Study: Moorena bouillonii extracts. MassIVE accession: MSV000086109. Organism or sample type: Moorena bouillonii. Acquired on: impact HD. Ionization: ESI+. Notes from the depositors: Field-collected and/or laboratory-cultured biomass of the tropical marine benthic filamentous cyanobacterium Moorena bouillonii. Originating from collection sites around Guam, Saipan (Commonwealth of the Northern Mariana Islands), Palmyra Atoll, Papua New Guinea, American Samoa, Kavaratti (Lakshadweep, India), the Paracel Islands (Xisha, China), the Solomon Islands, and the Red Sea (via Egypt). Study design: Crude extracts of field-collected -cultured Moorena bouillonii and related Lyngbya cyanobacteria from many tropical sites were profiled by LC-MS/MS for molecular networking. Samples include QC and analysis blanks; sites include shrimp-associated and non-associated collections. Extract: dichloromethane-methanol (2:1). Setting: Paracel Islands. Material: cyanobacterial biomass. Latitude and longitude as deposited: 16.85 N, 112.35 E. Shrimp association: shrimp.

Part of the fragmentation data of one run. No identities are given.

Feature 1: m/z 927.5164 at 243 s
[402.2920, 4];[438.2695, 100];[439.2728, 26];[440.2673, 30];[441.2709, 7];[474.2472, 20];[475.2507, 6];[476.2447, 12];[477.2481, 3];[478.2424, 2]

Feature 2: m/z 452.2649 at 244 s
[88.0450, 5];[102.0624, 4];[120.0755, 18];[348.2812, 10];[349.2850, 2];[362.2981, 3];[384.2595, 100];[385.2627, 24];[386.2572, 30];[387.2595, 4];[398.2755, 33];[399.2790, 9];[400.2735, 10];[416.2870, 8];[418.2851, 3];[420.2372, 10];[421.2404, 2];[422.2350, 7];[434.2533, 4];[436.2503, 3];[452.2642, 4]

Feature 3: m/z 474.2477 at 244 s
[402.2915, 42];[403.2944, 10];[438.2691, 100];[439.2725, 23];[440.2670, 31];[441.2701, 4]

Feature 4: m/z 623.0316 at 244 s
[210.1312, 8];[289.9326, 5];[331.9442, 8];[351.9513, 6];[393.9629, 16];[413.9710, 10];[415.9655, 11];[455.9832, 14];[457.9780, 5];[475.9899, 16];[477.9853, 31];[540.0040, 80];[541.0057, 8];[558.0148, 24];[623.0313, 100]

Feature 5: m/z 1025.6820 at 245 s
[210.1313, 3];[224.1491, 4];[225.1524, 1];[248.1123, 2];[362.1873, 1];[446.2832, 1];[489.2892, 1];[602.3789, 4];[603.3804, 1];[646.4066, 3];[647.4059, 1];[648.4178, 1];[1021.6317, 1];[1022.6558, 1];[1023.6642, 9];[1025.6816, 100]

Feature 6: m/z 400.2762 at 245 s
[105.0420, 2];[122.0702, 1];[206.0961, 1];[398.2636, 1];[400.2754, 100]

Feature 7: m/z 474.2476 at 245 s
[402.2914, 43];[403.2950, 10];[438.2692, 100];[439.2727, 24];[440.2675, 32];[441.2714, 4]

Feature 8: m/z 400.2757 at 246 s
[105.0414, 3];[122.0701, 1];[206.0973, 1];[398.2691, 1];[400.2758, 100]

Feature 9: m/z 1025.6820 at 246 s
[210.1321, 2];[224.1485, 4];[225.1508, 1];[248.1109, 1];[362.1879, 1];[438.2705, 1];[446.2864, 1];[489.2889, 1];[602.3783, 3];[603.3807, 1];[646.4062, 4];[647.4074, 1];[695.3983, 1];[1021.6487, 1];[1022.6434, 1];[1023.6657, 8];[1025.6808, 100]

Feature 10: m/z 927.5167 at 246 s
[402.2923, 4];[438.2698, 100];[439.2733, 24];[440.2680, 33];[441.2711, 7];[474.2474, 21];[475.2492, 5];[476.2448, 12];[477.2476, 3]

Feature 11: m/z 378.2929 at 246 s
[81.0359, 4];[83.0537, 4];[93.0402, 3];[94.0348, 3];[95.0551, 4];[97.0698, 6];[107.0577, 13];[109.0725, 4];[111.0525, 4];[111.0905, 4];[121.0745, 10];[125.0701, 6];[135.0560, 11];[135.0916, 8];[137.1086, 3];[138.1037, 27];[148.0890, 5];[149.1109, 3];[164.0845, 3];[166.1016, 95];[167.1059, 8];[177.1447, 7];[184.1132, 100];[185.1176, 14];[195.1550, 5];[294.1929, 3];[329.2383, 3];[378.2951, 12]

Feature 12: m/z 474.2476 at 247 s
[402.2918, 43];[403.2954, 10];[438.2691, 100];[439.2726, 25];[440.2665, 30];[441.2703, 5]

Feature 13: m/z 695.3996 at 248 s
[210.1316, 1];[265.1289, 1];[279.1442, 4];[280.1487, 1];[400.2745, 1];[439.2255, 13];[440.2292, 3];[441.2320, 1];[521.3072, 2];[522.3092, 1];[692.4246, 1];[693.3815, 1];[695.3994, 100]

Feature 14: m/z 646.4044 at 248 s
[210.1318, 8];[220.1150, 3];[224.1474, 2];[232.1163, 2];[249.1055, 2];[250.0918, 2];[250.1255, 2];[260.1126, 21];[261.1142, 2];[263.1242, 4];[292.1392, 3];[323.1862, 2];[363.1806, 3];[374.1888, 2];[377.2339, 2];[392.1983, 8];[393.2007, 2];[406.2138, 14];[407.2171, 3];[472.2746, 10];[473.2756, 3];[487.2726, 3];[490.2845, 2];[519.3022, 10];[520.3037, 3];[614.3772, 2];[644.3820, 2];[646.4040, 100]

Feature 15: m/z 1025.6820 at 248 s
[100.0827, 1];[156.1143, 1];[210.1320, 7];[211.1412, 1];[224.1486, 5];[225.1514, 1];[240.1450, 1];[355.2767, 1];[362.1789, 1];[405.2707, 1];[446.2827, 1];[489.2933, 1];[602.3768, 5];[603.3799, 2];[618.3733, 1];[619.3646, 1];[630.3714, 1];[632.3864, 1];[646.4021, 14];[647.4088, 5];[648.4138, 2];[695.3999, 12];[696.4003, 5];[697.3997, 1];[1021.6520, 2];[1022.6533, 3];[1023.6655, 8];[1025.6803, 100]

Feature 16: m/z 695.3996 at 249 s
[265.1284, 1];[279.1442, 4];[280.1486, 1];[439.2257, 16];[440.2290, 3];[441.2306, 1];[521.3063, 2];[522.3102, 1];[693.3798, 1];[695.3995, 100]

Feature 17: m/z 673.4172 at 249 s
[75.0109, 10];[85.0334, 14];[95.0556, 5];[99.0147, 22];[101.0302, 12];[109.0733, 8];[111.0169, 40];[115.0482, 32];[123.0534, 5];[137.1085, 24];[141.0665, 5];[143.0464, 100];[144.0509, 8];[147.0939, 15];[155.0844, 12];[161.1104, 23];[165.1066, 13];[169.0648, 6];[175.0757, 17];[189.1087, 8];[207.1205, 28];[210.1312, 19];[221.1372, 26];[225.1320, 35];[239.1497, 11];[243.1449, 11];[257.1611, 26];[258.1640, 4]

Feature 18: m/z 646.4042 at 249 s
[130.0616, 2];[136.0130, 2];[210.1314, 8];[220.1177, 4];[224.1477, 2];[232.1143, 3];[250.0913, 2];[250.1268, 2];[260.1118, 20];[261.1143, 3];[263.1245, 5];[292.1400, 3];[323.1873, 2];[363.1807, 3];[374.1868, 2];[377.2338, 3];[392.1980, 7];[406.2136, 15];[407.2162, 3];[450.2917, 1];[472.2751, 10];[473.2748, 2];[487.2750, 3];[490.2844, 2];[519.3026, 13];[520.3032, 4];[614.3812, 2];[646.4047, 100]

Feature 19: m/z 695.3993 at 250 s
[265.1276, 1];[279.1450, 4];[280.1477, 1];[439.2256, 15];[440.2290, 3];[441.2332, 1];[521.3062, 2];[522.3108, 1];[695.3994, 100]

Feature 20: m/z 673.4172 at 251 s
[75.0111, 10];[85.0335, 17];[95.0556, 6];[99.0147, 25];[101.0308, 11];[109.0731, 10];[111.0164, 38];[115.0482, 33];[119.0593, 5];[123.0538, 5];[137.1081, 23];[141.0679, 6];[143.0465, 100];[144.0501, 7];[147.0936, 16];[155.0838, 13];[161.1110, 24];[165.1058, 19];[169.0652, 6];[175.0761, 19];[189.1077, 10];[207.1206, 27];[210.1313, 10];[221.1371, 32];[225.1326, 38];[239.1489, 12];[243.1440, 9];[257.1606, 24]

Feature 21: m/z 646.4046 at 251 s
[130.0602, 2];[210.1310, 6];[220.1162, 3];[224.1494, 3];[232.1150, 3];[250.0907, 2];[260.1122, 17];[261.1151, 3];[263.1234, 5];[292.1420, 3];[323.1866, 2];[363.1815, 3];[374.1901, 2];[376.2022, 1];[377.2327, 3];[388.2155, 2];[392.1962, 5];[406.2148, 16];[407.2180, 3];[472.2752, 10];[473.2787, 3];[482.2629, 2];[487.2726, 2];[490.2881, 2];[519.3043, 12];[520.3038, 4];[614.3798, 2];[646.4041, 100]

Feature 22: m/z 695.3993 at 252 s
[265.1277, 1];[279.1442, 5];[280.1468, 1];[439.2258, 16];[440.2292, 4];[441.2327, 1];[521.3080, 2];[522.3106, 1];[695.3993, 100]

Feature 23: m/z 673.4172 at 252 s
[75.0110, 11];[85.0335, 16];[95.0558, 5];[99.0147, 28];[101.0308, 12];[109.0734, 10];[111.0164, 42];[115.0482, 34];[119.0590, 7];[123.0544, 6];[137.1080, 23];[141.0672, 6];[143.0466, 100];[144.0498, 9];[147.0935, 18];[155.0841, 14];[161.1109, 23];[165.1062, 17];[169.0644, 6];[175.0758, 19];[189.1086, 9];[207.1203, 26];[221.1374, 31];[225.1320, 32];[226.1349, 6];[239.1486, 9];[243.1444, 10];[257.1607, 20]

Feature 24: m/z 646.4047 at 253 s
[130.0605, 4];[136.0119, 2];[210.1308, 9];[220.1165, 4];[224.1498, 2];[232.1160, 4];[250.0954, 2];[250.1261, 2];[260.1126, 21];[261.1156, 2];[263.1230, 4];[292.1394, 3];[323.1870, 2];[335.1832, 2];[363.1862, 4];[374.1874, 2];[377.2340, 2];[392.1972, 4];[406.2147, 21];[407.2190, 3];[472.2750, 11];[473.2809, 3];[482.2578, 3];[487.2692, 3];[490.2823, 2];[519.3028, 12];[520.3052, 3];[646.4038, 100]

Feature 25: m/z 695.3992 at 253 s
[265.1280, 1];[279.1442, 4];[280.1480, 1];[439.2254, 16];[440.2287, 4];[441.2319, 1];[521.3074, 2];[522.3093, 1];[695.3995, 100]

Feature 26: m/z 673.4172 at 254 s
[75.0112, 10];[85.0333, 17];[95.0561, 6];[99.0148, 23];[101.0306, 11];[109.0732, 10];[111.0164, 44];[112.0202, 5];[115.0483, 35];[119.0592, 5];[123.0547, 6];[137.1081, 23];[141.0664, 7];[143.0466, 100];[144.0497, 9];[147.0936, 16];[155.0844, 13];[161.1108, 20];[165.1060, 16];[169.0647, 6];[175.0760, 21];[189.1086, 9];[207.1204, 25];[221.1369, 34];[225.1322, 37];[239.1492, 11];[243.1439, 11];[257.1610, 23]

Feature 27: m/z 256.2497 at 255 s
[69.0350, 1];[74.0267, 2];[81.0376, 1];[83.0539, 2];[85.0708, 1];[88.0450, 10];[95.0546, 1];[97.0719, 1];[100.0461, 1];[102.0625, 10];[107.0572, 1];[116.0804, 4];[130.0968, 3];[144.1156, 2];[158.1313, 1];[172.1489, 1];[186.1652, 1];[200.1823, 1];[256.2492, 100]

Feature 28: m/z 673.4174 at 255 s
[75.0107, 10];[85.0334, 18];[95.0556, 7];[99.0147, 24];[101.0307, 12];[109.0733, 11];[111.0164, 45];[115.0479, 31];[119.0588, 6];[123.0545, 4];[137.1079, 22];[141.0676, 8];[143.0466, 100];[144.0497, 8];[147.0934, 16];[155.0849, 12];[161.1105, 23];[165.1060, 13];[169.0647, 7];[175.0758, 22];[189.1080, 7];[207.1203, 28];[221.1370, 27];[225.1323, 34];[226.1361, 4];[239.1491, 10];[243.1438, 8];[257.1608, 20]

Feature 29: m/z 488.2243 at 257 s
[88.0447, 8];[102.0626, 9];[120.0755, 36];[382.2444, 36];[383.2479, 8];[384.2420, 11];[396.2609, 11];[418.2216, 100];[419.2248, 25];[420.2192, 65];[421.2220, 16];[422.2166, 10];[432.2379, 33];[433.2400, 9];[434.2360, 20];[435.2390, 5];[436.2357, 4];[450.2472, 11];[452.2469, 9];[454.1985, 14];[455.2028, 4];[456.1962, 12];[457.2010, 4];[458.1941, 6];[468.2143, 6];[470.2112, 5];[486.2267, 7];[488.2242, 6]

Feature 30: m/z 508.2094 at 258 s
[210.1312, 2];[224.1478, 2];[237.2064, 3];[256.2500, 14];[400.2750, 6];[436.2536, 100];[437.2569, 20];[438.2524, 28];[439.2565, 3];[448.2328, 2];[472.2312, 40];[473.2343, 10];[474.2272, 21];[475.2341, 3];[476.2269, 3]
